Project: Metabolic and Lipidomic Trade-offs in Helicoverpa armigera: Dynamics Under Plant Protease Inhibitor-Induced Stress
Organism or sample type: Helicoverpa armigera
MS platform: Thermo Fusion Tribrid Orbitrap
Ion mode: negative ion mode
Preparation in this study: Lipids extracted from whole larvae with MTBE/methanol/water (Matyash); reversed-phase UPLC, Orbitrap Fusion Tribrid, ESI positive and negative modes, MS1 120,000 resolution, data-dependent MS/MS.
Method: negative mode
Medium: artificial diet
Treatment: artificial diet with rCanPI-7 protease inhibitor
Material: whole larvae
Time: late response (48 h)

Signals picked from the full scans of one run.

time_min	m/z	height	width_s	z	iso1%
4.79	340.2857	9.3e3	25	-	-
4.82	840.3126	5.6e4	16	1	34
4.82	908.2999	3.5e4	20	1	43
4.82	558.3338	2.7e4	18	-	-
4.82	976.2872	2.7e4	18	1	37
4.82	626.3212	2.6e4	14	1	27
4.82	694.3089	2.4e4	12	1	27
4.82	854.5197	1.8e4	14	1	52
4.82	1044.2747	1.6e4	14	-	-
4.82	834.2955	1.6e4	16	-	-
4.82	830.2841	1.5e4	16	-	-
4.82	902.2831	1.5e4	12	-	-
4.82	766.3081	1.5e4	16	-	-
4.82	970.2707	1.2e4	16	-	-
4.82	698.3209	1.1e4	16	-	-
4.85	772.3250	7.9e4	18	1	33
4.85	875.5493	1.9e4	28	1	31
4.85	857.5387	1.8e4	27	-	-
4.85	326.2702	1.5e4	16	-	-
4.85	508.3409	1.3e4	12	-	-
4.85	966.2588	1.1e4	11	-	-
4.85	788.2989	9.4e3	11	-	-
4.88	723.4098	3.4e4	18	1	45
4.88	701.4621	1.9e4	16	-	-
4.88	407.2029	1.8e4	25	-	-
4.88	475.1905	1.5e4	25	-	-
4.88	898.2711	1.3e4	14	-	-
4.88	1112.2616	1.1e4	12	-	-
4.88	760.3898	9.6e3	12	-	-
4.88	677.4043	9.5e3	14	-	-
4.91	695.4022	3.6e4	18	-	-
4.91	719.5226	2.9e4	34	-	-
4.91	745.4542	2.4e4	14	1	50
4.91	837.4029	2.2e4	16	1	54
4.94	299.2229	1.1e4	39	-	-
4.97	856.5355	3.1e4	36	-	-
4.97	771.4217	2.9e4	18	-	-
4.97	949.6060	2.7e4	14	1	62
4.97	716.4879	2.3e4	29	1	49
4.97	725.4394	2.1e4	14	-	-
4.97	489.2781	2.0e4	20	-	-
4.97	779.4511	2.0e4	12	1	43
4.97	759.3861	2.0e4	18	-	-
4.97	927.6577	2.0e4	14	1	53
4.97	813.4112	1.7e4	14	-	-
4.97	739.4546	1.4e4	14	-	-
4.97	883.6315	1.2e4	9	-	-
4.97	793.2801	1.2e4	13	-	-
4.97	1141.7118	1.2e4	16	-	-
4.97	300.9022	1.2e4	82	-	-
4.97	770.4987	1.1e4	29	-	-
4.97	437.2582	1.1e4	21	-	-
5.00	740.4390	8.3e4	16	1	50
5.00	671.2685	7.2e4	11	1	39
5.00	698.2878	6.5e4	13	1	30
5.00	339.2153	5.3e4	23	1	17
5.00	472.3647	5.3e4	18	1	27
5.00	394.8909	3.7e4	184	-	-
5.00	471.2426	3.4e4	18	1	30
5.00	763.2039	2.4e4	14	1	50
5.00	701.4642	2.2e4	9	-	-
5.00	353.1301	2.1e4	18	-	-
5.00	559.3432	2.0e4	13	-	-
5.00	795.4366	1.8e4	14	1	62
5.00	775.3061	1.5e4	9	-	-
5.00	720.5258	1.3e4	37	-	-
5.00	639.4851	1.2e4	32	-	-
5.00	563.2899	1.2e4	13	-	-
5.00	541.2052	1.0e4	21	-	-
5.00	414.1353	1.0e4	14	-	-
5.00	768.4828	1.0e4	32	-	-
5.00	535.4008	9.9e3	21	-	-
5.00	591.3182	9.7e3	13	-	-
5.03	439.2835	9.2e4	14	1	22
5.03	328.1351	4.5e4	21	-	-
5.03	538.3335	4.1e4	14	1	35
5.03	479.3106	2.0e4	14	-	-
5.03	653.4277	1.8e4	13	-	-
5.03	553.2707	1.7e4	18	-	-
5.03	543.1781	1.3e4	23	-	-
5.03	547.2983	1.3e4	18	-	-
5.03	543.3461	1.3e4	30	-	-
5.03	346.1010	1.2e4	14	-	-
5.03	637.4692	1.1e4	53	-	-
5.03	608.3398	1.0e4	16	-	-
5.03	235.9261	9.4e3	94	-	-
5.06	372.1247	7.7e4	21	1	17
5.06	378.3015	5.7e4	14	1	27
5.06	338.1974	4.4e4	92	-	-
5.06	362.9411	3.5e4	182	-	-
5.06	343.1220	2.5e4	18	-	-
5.06	283.2644	2.1e4	23	-	-
5.06	328.1267	2.1e4	16	-	-
5.06	440.8891	2.0e4	102	-	-
5.06	325.1327	1.8e4	16	-	-
5.06	466.3024	1.7e4	13	-	-
5.06	509.3310	1.6e4	16	-	-
5.06	730.3534	1.5e4	14	-	-
5.06	433.3326	1.2e4	20	-	-
5.06	227.2017	1.2e4	23	-	-
